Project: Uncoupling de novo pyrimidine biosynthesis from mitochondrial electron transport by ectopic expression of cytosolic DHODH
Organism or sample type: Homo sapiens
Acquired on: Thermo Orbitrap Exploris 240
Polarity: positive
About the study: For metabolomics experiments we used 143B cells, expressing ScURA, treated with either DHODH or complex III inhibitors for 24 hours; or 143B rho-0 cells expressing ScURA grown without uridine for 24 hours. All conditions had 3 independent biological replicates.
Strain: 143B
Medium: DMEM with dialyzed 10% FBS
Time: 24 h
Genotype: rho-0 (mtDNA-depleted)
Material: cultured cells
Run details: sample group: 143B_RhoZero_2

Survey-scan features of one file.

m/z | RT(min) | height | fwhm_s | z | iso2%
481.349 | 1.44 | 1.8e5 | 6 | - | -
290.160 | 1.44 | 1.8e5 | 11 | - | -
223.169 | 1.44 | 1.7e5 | 8 | - | -
358.223 | 1.46 | 8.1e5 | 6 | - | -
163.133 | 1.46 | 7.0e5 | 10 | - | -
434.339 | 1.46 | 6.8e5 | 20 | - | -
228.159 | 1.46 | 6.3e5 | 9 | - | -
227.164 | 1.46 | 4.3e5 | 9 | - | -
224.186 | 1.46 | 4.0e5 | 9 | - | -
409.163 | 1.46 | 3.7e5 | 20 | - | -
225.148 | 1.46 | 3.5e5 | 15 | - | -
186.149 | 1.46 | 3.3e5 | 8 | - | -
518.322 | 1.46 | 2.4e5 | 11 | - | -
309.127 | 1.46 | 2.1e5 | 5 | - | -
73.065 | 1.46 | 2.0e5 | 10 | - | -
286.238 | 1.46 | 2.0e5 | 10 | - | -
568.340 | 1.46 | 1.9e5 | 6 | - | -
214.180 | 1.46 | 1.4e5 | 12 | - | -
394.352 | 1.46 | 1.2e5 | 6 | - | -
245.186 | 1.47 | 7.5e5 | 7 | - | -
172.170 | 1.47 | 7.2e5 | 8 | - | -
316.285 | 1.47 | 6.0e5 | 19 | - | -
371.327 | 1.47 | 4.2e5 | 13 | - | -
198.185 | 1.47 | 4.1e5 | 10 | - | -
171.101 | 1.47 | 4.1e5 | 11 | - | -
292.227 | 1.47 | 3.9e5 | 17 | - | -
411.358 | 1.47 | 2.9e5 | 9 | - | -
249.185 | 1.47 | 2.9e5 | 19 | - | -
200.164 | 1.47 | 2.9e5 | 15 | - | -
279.170 | 1.47 | 2.9e5 | 6 | - | -
207.138 | 1.47 | 2.8e5 | 15 | - | -
290.269 | 1.47 | 2.7e5 | 13 | - | -
246.170 | 1.47 | 2.5e5 | 11 | - | -
425.136 | 1.47 | 2.2e5 | 16 | - | -
169.122 | 1.47 | 2.1e5 | 10 | - | -
123.080 | 1.47 | 2.0e5 | 9 | - | -
199.169 | 1.47 | 1.9e5 | 19 | - | -
430.280 | 1.47 | 1.9e5 | 7 | - | -
196.170 | 1.47 | 1.6e5 | 7 | - | -
225.196 | 1.47 | 1.5e5 | 13 | - | -
179.128 | 1.49 | 6.4e5 | 6 | - | -
448.233 | 1.49 | 3.3e5 | 17 | - | -
387.206 | 1.49 | 3.2e5 | 6 | - | -
181.122 | 1.49 | 2.9e5 | 18 | - | -
253.155 | 1.49 | 2.7e5 | 40 | - | -
404.242 | 1.49 | 2.0e5 | 4 | - | -
399.358 | 1.49 | 1.9e5 | 8 | - | -
199.133 | 1.49 | 1.8e5 | 12 | - | -
131.107 | 1.49 | 1.7e5 | 8 | - | -
282.279 | 1.50 | 8.8e5 | 24 | 1 | -
209.154 | 1.50 | 7.7e5 | 15 | - | -
494.324 | 1.50 | 5.6e5 | 18 | - | -
388.254 | 1.50 | 5.3e5 | 7 | - | -
468.308 | 1.50 | 4.9e5 | 17 | - | -
476.306 | 1.50 | 2.9e5 | 14 | - | -
257.222 | 1.50 | 2.8e5 | 6 | - | -
362.254 | 1.50 | 2.6e5 | 6 | - | -
117.091 | 1.50 | 2.4e5 | 6 | - | -
123.117 | 1.50 | 1.9e5 | 9 | - | -
520.340 | 1.50 | 1.7e5 | 6 | - | -
344.228 | 1.52 | 9.9e5 | 6 | - | -
193.144 | 1.52 | 9.2e5 | 6 | - | -
183.101 | 1.52 | 6.7e5 | 8 | - | -
180.102 | 1.52 | 5.6e5 | 9 | - | -
402.248 | 1.52 | 4.7e5 | 6 | - | -
184.169 | 1.52 | 4.1e5 | 6 | - | -
146.118 | 1.52 | 3.3e5 | 6 | - | -
165.091 | 1.52 | 3.2e5 | 9 | - | -
313.176 | 1.52 | 2.7e5 | 15 | - | -
179.091 | 1.52 | 2.7e5 | 6 | - | -
227.128 | 1.52 | 1.9e5 | 12 | - | -
109.101 | 1.52 | 1.8e5 | 5 | - | -
265.155 | 1.52 | 1.7e5 | 5 | - | -
73.028 | 1.52 | 1.7e5 | 7 | - | -
167.107 | 1.53 | 7.3e5 | 8 | - | -
174.149 | 1.53 | 6.9e5 | 6 | - | -
283.175 | 1.53 | 6.4e5 | 5 | - | -
156.138 | 1.53 | 6.4e5 | 5 | - | -
306.181 | 1.53 | 5.8e5 | 6 | - | -
272.258 | 1.53 | 4.9e5 | 13 | - | -
155.107 | 1.53 | 4.7e5 | 7 | - | -
244.154 | 1.53 | 4.3e5 | 7 | - | -
185.128 | 1.53 | 3.5e5 | 7 | - | -
185.117 | 1.53 | 2.9e5 | 17 | - | -
169.086 | 1.53 | 2.7e5 | 9 | - | -
274.274 | 1.53 | 2.4e5 | 20 | - | -
122.096 | 1.53 | 2.3e5 | 8 | - | -
89.060 | 1.53 | 2.1e5 | 20 | - | -
240.159 | 1.53 | 1.9e5 | 8 | - | -
173.117 | 1.53 | 1.8e5 | 6 | - | -
133.086 | 1.53 | 1.5e5 | 10 | - | -
158.118 | 1.53 | 1.4e5 | 7 | - | -
213.112 | 1.53 | 1.3e5 | 7 | - | -
311.185 | 1.55 | 1.0e6 | 4 | - | -
188.128 | 1.55 | 8.9e5 | 5 | - | -
184.133 | 1.55 | 8.0e5 | 4 | - | -
217.155 | 1.55 | 8.0e5 | 6 | - | -
237.123 | 1.55 | 7.9e5 | 3 | - | -
203.139 | 1.55 | 7.2e5 | 4 | - | -
256.176 | 1.55 | 5.4e5 | 6 | - | -
